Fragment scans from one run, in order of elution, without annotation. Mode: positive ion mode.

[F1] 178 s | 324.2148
mass	101.059	149.021	205.083	279.153	279.167	307.264	324.220
Relative intensity	45	999	317	37	56	79	283

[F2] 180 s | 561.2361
mass	81.070	104.111	119.083	147.121	335.304	405.366	419.385	449.360	477.392	502.280	502.296	525.479	526.894	543.478	561.238
Relative intensity	7	23	5	12	18	45	8	16	22	11	75	11	8	26	999

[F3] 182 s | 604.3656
mass	74.096	235.148	263.124	323.279	323.293	324.278	531.254	531.284	587.326	604.362
Relative intensity	330	14	46	93	34	83	109	174	91	999

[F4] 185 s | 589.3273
mass	59.062	395.291	429.372	531.279	589.327
Relative intensity	423	13	27	21	999

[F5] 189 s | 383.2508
mass	301.140	323.225	341.236	359.245	383.253
Relative intensity	26	999	420	54	276

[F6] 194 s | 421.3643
mass	59.062	107.084	113.000	139.017	169.026	253.229	321.140	338.197	339.203	347.292	356.215	361.202	403.128	403.317	403.347	421.365
Relative intensity	6	6	19	7	39	12	7	7	64	7	7	19	8	12	23	999

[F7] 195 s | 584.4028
mass	86.098	104.106	133.085	219.176	220.180	297.126	298.129	497.277	525.330	531.510	549.483	566.261	566.481	567.437	567.461	584.405
Relative intensity	23	26	22	93	47	100	87	42	546	29	29	45	30	30	163	999

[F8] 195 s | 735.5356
mass	309.207	327.217	391.175	451.263	615.479	667.532	674.533	675.523	675.558	676.115	718.544	735.536
Relative intensity	106	28	20	97	88	39	40	268	26	26	27	999

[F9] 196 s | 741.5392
mass	184.074	185.077	315.228	558.477	681.427	724.438	741.536
Relative intensity	80	21	6	25	9	28	999

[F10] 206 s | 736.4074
mass	100.112	353.186	525.211	581.277	637.339	734.025	736.409
Relative intensity	95	21	11	62	433	9	999

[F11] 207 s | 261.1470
mass	71.088	96.995	98.975	99.981	117.990	140.002	141.006	141.041	158.995	159.032	160.000	160.034	200.058	219.055
Relative intensity	75	66	999	402	72	377	152	79	154	515	84	126	31	98

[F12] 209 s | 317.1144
mass	98.976	256.964	274.974	281.248	299.144
Relative intensity	36	999	61	153	32

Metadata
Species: Homo sapiens
Preparation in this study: Serum lipid extraction.
Method: LC-QTOF positive mode
Clinical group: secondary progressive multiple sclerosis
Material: serum
Project: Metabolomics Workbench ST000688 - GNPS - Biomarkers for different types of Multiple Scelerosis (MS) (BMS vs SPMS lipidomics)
